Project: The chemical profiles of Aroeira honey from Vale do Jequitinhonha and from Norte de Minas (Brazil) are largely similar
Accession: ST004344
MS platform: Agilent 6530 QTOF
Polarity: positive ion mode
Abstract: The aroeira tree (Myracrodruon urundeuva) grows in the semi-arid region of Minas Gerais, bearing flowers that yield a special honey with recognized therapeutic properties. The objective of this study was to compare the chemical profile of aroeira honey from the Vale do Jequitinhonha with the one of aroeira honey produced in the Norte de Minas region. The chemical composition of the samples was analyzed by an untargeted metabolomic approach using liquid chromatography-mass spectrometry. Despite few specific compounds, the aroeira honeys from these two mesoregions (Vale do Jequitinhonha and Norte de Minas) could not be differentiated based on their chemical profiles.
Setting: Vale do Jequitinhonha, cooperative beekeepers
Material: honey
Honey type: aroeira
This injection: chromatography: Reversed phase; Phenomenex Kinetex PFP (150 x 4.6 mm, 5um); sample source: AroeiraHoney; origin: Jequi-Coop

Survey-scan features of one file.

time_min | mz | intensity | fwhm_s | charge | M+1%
7.56 | 207.065 | 1.2e3 | 6 | - | -
7.57 | 165.054 | 2.7e3 | 5 | - | -
7.57 | 109.065 | 2.2e3 | 6 | - | -
7.57 | 545.127 | 1.5e3 | 5 | - | -
7.57 | 152.982 | 1.5e3 | 14 | - | -
7.58 | 502.195 | 2.5e3 | 7 | - | -
7.58 | 391.202 | 2.2e3 | 6 | - | -
7.58 | 327.106 | 1.6e3 | 5 | - | -
7.58 | 203.083 | 1.3e3 | 5 | - | -
7.59 | 134.893 | 1.4e3 | 22 | - | -
7.59 | 382.149 | 1.3e3 | 8 | - | -
7.59 | 164.070 | 1.1e3 | 6 | - | -
7.59 | 351.083 | 1.1e3 | 8 | - | -
7.60 | 232.133 | 2.8e3 | 53 | - | -
7.60 | 108.080 | 1.2e3 | 17 | - | -
7.61 | 202.087 | 2.4e3 | 4 | - | -
7.62 | 153.138 | 3.2e3 | 39 | - | -
7.62 | 502.190 | 1.8e3 | 10 | - | -
7.62 | 265.021 | 1.8e3 | 5 | - | -
7.63 | 167.035 | 1.2e3 | 5 | - | -
7.63 | 329.171 | 1.2e3 | 7 | - | -
7.64 | 138.966 | 1.1e3 | 5 | - | -
7.64 | 448.205 | 1.1e3 | 3 | - | -
7.65 | 291.133 | 3.9e3 | 4 | - | -
7.65 | 141.959 | 1.5e3 | 22 | - | -
7.65 | 109.101 | 1.2e3 | 11 | - | -
7.65 | 347.122 | 1.1e3 | 16 | - | -
7.66 | 398.180 | 3.9e3 | 4 | 1 | 23
7.66 | 334.128 | 2.5e3 | 7 | - | -
7.66 | 353.135 | 1.9e3 | 8 | - | -
7.66 | 311.131 | 1.3e3 | 4 | - | -
7.66 | 441.802 | 1.3e3 | 33 | - | -
7.67 | 281.137 | 1.7e3 | 5 | - | -
7.68 | 196.098 | 2.8e3 | 9 | 1 | 22
7.68 | 303.145 | 1.2e3 | 9 | - | -
7.68 | 180.075 | 1.2e3 | 3 | - | -
7.69 | 381.140 | 3.7e3 | 13 | 1 | 36
7.69 | 389.178 | 2.9e3 | 4 | 1 | 26
7.69 | 216.979 | 1.3e3 | 12 | - | -
7.70 | 312.144 | 4.3e3 | 10 | - | -
7.70 | 161.064 | 2.0e3 | 12 | - | -
7.70 | 208.097 | 1.8e3 | 6 | - | -
7.70 | 148.075 | 1.4e3 | 7 | - | -
7.70 | 135.079 | 1.1e3 | 12 | - | -
7.70 | 129.101 | 1.1e3 | 7 | - | -
7.70 | 175.086 | 1.6e3 | 5 | - | -
7.70 | 141.957 | 1.4e3 | 7 | - | -
7.70 | 136.112 | 1.4e3 | 4 | - | -
7.70 | 391.203 | 1.2e3 | 3 | - | -
7.71 | 179.070 | 5.0e3 | 12 | - | -
7.71 | 402.114 | 1.8e3 | 9 | - | -
7.71 | 305.115 | 1.5e3 | 3 | - | -
7.71 | 215.119 | 1.4e3 | 3 | - | -
7.71 | 239.148 | 1.3e3 | 6 | - | -
7.71 | 132.044 | 1.3e3 | 5 | - | -
7.72 | 238.144 | 3.6e3 | 5 | - | -
7.72 | 127.038 | 2.0e3 | 31 | - | -
7.72 | 295.137 | 1.7e3 | 9 | - | -
7.73 | 461.157 | 2.2e3 | 3 | - | -
7.73 | 275.104 | 2.1e3 | 3 | - | -
7.73 | 427.163 | 1.9e3 | 4 | - | -
7.73 | 162.090 | 1.7e3 | 11 | - | -
7.73 | 134.942 | 1.3e3 | 24 | - | -
7.74 | 162.055 | 5.4e3 | 4 | - | -
7.74 | 121.064 | 5.0e3 | 6 | - | -
7.74 | 360.154 | 4.2e3 | 12 | - | -
7.74 | 266.138 | 2.6e3 | 5 | - | -
7.74 | 323.131 | 1.8e3 | 12 | - | -
7.75 | 343.148 | 1.4e3 | 8 | - | -
7.75 | 165.054 | 1.3e3 | 11 | - | -
7.75 | 414.273 | 1.3e3 | 7 | - | -
7.75 | 368.102 | 1.3e3 | 9 | - | -
7.75 | 130.028 | 1.2e3 | 11 | - | -
7.75 | 315.158 | 1.1e3 | 13 | - | -
7.76 | 287.064 | 1.4e3 | 4 | - | -
7.76 | 140.958 | 1.3e3 | 20 | - | -
7.77 | 309.097 | 4.2e3 | 8 | - | -
7.77 | 146.060 | 3.6e3 | 5 | - | -
7.78 | 290.159 | 2.7e3 | 8 | - | -
7.78 | 320.185 | 2.0e3 | 4 | - | -
7.78 | 376.078 | 1.8e3 | 5 | 1 | 27
7.78 | 320.120 | 1.4e3 | 4 | - | -
7.79 | 247.108 | 3.9e3 | 5 | - | -
7.80 | 367.148 | 1.4e3 | 5 | - | -
7.80 | 152.980 | 1.4e3 | 13 | - | -
7.80 | 334.105 | 1.1e3 | 5 | - | -
7.80 | 277.096 | 1.1e3 | 7 | - | -
7.81 | 262.133 | 2.2e3 | 12 | - | -
7.81 | 234.113 | 1.6e3 | 4 | - | -
7.81 | 289.095 | 1.5e3 | 4 | - | -
7.81 | 201.104 | 1.4e3 | 6 | - | -
7.81 | 188.106 | 1.3e3 | 5 | - | -
7.84 | 121.029 | 2.7e3 | 5 | - | -
7.84 | 253.109 | 2.0e3 | 3 | - | -
7.84 | 162.088 | 1.5e3 | 5 | - | -
7.84 | 151.111 | 1.3e3 | 7 | - | -
7.85 | 303.168 | 2.2e3 | 3 | - | -
7.85 | 257.092 | 1.9e3 | 4 | - | -
7.85 | 441.060 | 1.6e3 | 4 | - | -
7.85 | 329.174 | 1.4e3 | 7 | - | -
